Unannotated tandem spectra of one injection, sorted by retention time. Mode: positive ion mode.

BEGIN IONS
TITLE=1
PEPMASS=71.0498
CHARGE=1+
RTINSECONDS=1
71.050 100
53.039 19
64.045 3
END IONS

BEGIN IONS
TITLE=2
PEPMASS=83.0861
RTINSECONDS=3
55.055 100
83.086 7
53.039 3
END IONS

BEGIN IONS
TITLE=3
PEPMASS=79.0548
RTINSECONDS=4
79.055 100
53.039 34
63.998 14
71.857 4
77.039 4
53.356 4
51.024 3
60.913 3
53.556 3
50.209 3
END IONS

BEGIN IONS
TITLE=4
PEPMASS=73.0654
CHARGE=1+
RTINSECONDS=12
55.055 100
73.065 47
58.042 6
53.039 5
55.019 4
END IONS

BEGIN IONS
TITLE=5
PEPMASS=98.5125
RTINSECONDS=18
56.965 100
87.004 27
72.938 4
77.999 3
96.010 2
90.948 2
END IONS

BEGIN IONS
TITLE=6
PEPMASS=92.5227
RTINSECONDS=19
60.958 100
81.015 15
59.962 5
90.020 5
72.010 2
END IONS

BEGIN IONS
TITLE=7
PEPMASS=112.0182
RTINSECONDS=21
89.002 100
98.008 58
70.942 13
77.013 9
56.965 8
88.953 7
88.005 7
68.008 3
86.018 3
107.013 3
97.010 3
79.997 3
70.958 3
84.081 2
END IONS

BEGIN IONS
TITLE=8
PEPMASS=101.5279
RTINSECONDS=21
56.965 100
79.018 54
88.023 18
70.013 17
97.008 3
END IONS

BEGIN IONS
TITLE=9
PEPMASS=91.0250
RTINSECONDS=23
56.965 100
79.018 16
88.024 7
70.013 4
END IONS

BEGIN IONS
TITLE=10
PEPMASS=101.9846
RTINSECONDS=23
56.965 100
79.018 53
88.024 25
70.013 15
97.008 3
END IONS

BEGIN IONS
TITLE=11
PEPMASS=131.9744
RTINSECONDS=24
122.019 100
99.004 57
86.097 21
97.008 14
78.997 6
80.993 5
104.009 3
60.987 3
END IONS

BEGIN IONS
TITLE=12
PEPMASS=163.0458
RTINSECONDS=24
140.030 100
84.960 37
163.046 37
139.982 11
116.966 7
138.034 7
102.970 7
128.951 6
122.019 6
80.945 5
116.997 5
146.961 3
135.008 3
113.964 3
105.034 3
85.964 3
98.987 3
120.981 3
56.965 2
72.938 2
END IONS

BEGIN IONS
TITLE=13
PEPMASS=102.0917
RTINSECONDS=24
56.965 100
79.018 48
88.024 22
70.013 13
97.008 2
END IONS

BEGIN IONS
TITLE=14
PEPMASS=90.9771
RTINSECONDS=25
56.965 100
79.018 14
88.024 6
70.013 3
END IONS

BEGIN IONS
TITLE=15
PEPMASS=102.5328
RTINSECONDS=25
56.965 100
79.018 41
88.023 18
70.013 11
END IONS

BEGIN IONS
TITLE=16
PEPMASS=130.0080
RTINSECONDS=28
97.008 100
120.024 26
88.953 24
78.998 19
84.045 8
106.963 5
130.008 4
60.987 4
102.013 3
68.953 3
74.024 3
60.958 2
84.081 2
END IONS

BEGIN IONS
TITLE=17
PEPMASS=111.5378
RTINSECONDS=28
88.005 100
89.002 82
97.010 50
56.965 50
98.008 31
77.013 27
88.023 21
70.942 17
60.045 17
68.008 7
106.015 5
65.039 4
END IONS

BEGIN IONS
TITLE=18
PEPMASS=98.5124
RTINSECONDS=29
56.965 100
87.004 31
77.999 4
72.938 3
96.010 3
90.948 3
END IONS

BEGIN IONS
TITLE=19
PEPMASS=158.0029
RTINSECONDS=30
125.003 100
97.008 68
106.992 57
78.998 23
84.960 8
130.008 4
148.019 3
120.024 2
111.968 2
158.003 2
56.965 2
END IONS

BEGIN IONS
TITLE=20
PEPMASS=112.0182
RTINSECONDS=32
89.002 100
98.008 61
56.965 17
77.013 16
70.942 14
88.004 8
88.953 7
68.008 5
86.019 5
84.081 4
107.013 4
97.010 4
84.045 4
61.040 4
END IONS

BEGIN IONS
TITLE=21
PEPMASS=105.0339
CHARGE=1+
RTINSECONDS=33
98.976 100
56.965 64
97.992 8
71.952 3
79.018 2
END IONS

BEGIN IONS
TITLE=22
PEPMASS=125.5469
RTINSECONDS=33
84.960 100
98.976 53
116.986 31
56.965 17
102.971 9
97.992 7
71.952 2
79.018 2
END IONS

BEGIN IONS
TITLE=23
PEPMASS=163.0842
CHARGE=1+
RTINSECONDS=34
56.965 100
140.030 35
163.084 28
136.073 20
84.960 19
116.986 9
98.976 8
139.982 7
134.997 7
116.967 6
97.008 5
102.970 4
80.946 4
116.997 3
105.034 3
120.979 3
135.008 2
121.017 2
138.034 2
103.007 2
125.003 2
122.020 2
END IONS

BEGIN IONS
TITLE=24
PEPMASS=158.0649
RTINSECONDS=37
98.976 100
116.986 90
134.996 55
56.965 12
61.029 4
140.002 4
153.007 4
112.046 3
125.002 3
END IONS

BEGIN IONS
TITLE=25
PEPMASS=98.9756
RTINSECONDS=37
56.965 100
87.004 56
98.976 42
88.005 20
71.952 13
97.010 12
72.938 9
77.999 7
96.010 6
90.948 6
81.070 5
71.050 4
81.045 4
79.055 2
END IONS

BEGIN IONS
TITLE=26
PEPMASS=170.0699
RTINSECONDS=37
98.976 100
116.986 82
134.996 44
84.960 16
56.965 14
61.029 9
158.012 9
119.019 7
140.002 7
126.044 4
153.007 3
99.979 3
112.028 3
89.060 3
102.971 3
163.028 3
117.989 2
93.058 2
92.050 2
END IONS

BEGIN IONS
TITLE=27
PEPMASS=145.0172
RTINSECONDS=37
122.019 100
56.965 81
84.960 14
97.008 13
78.998 6
121.966 5
60.987 4
104.009 4
116.986 3
98.976 3
116.997 3
102.970 2
135.008 2
134.996 2
62.930 2
END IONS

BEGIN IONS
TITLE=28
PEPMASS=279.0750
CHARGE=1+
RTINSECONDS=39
84.960 100
191.022 45
102.969 27
120.979 18
209.031 17
208.955 14
138.989 13
149.023 12
173.012 7
END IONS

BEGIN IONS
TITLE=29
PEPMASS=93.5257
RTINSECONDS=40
71.030 100
80.035 17
62.025 3
56.965 3
END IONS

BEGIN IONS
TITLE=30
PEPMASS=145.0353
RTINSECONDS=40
122.019 100
56.965 74
97.008 12
84.960 12
78.998 6
121.966 4
104.009 4
60.987 3
116.986 3
135.008 3
145.035 3
98.976 2
134.996 2
END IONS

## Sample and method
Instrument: Q Exactive Plus
Method: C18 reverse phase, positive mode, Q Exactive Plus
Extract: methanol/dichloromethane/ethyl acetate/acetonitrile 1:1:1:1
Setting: city: Wilmington
Material: backyard soil
State: NC
Data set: Universtiy of Oklahoma USA soils 2019
Tags: soil, citizen science
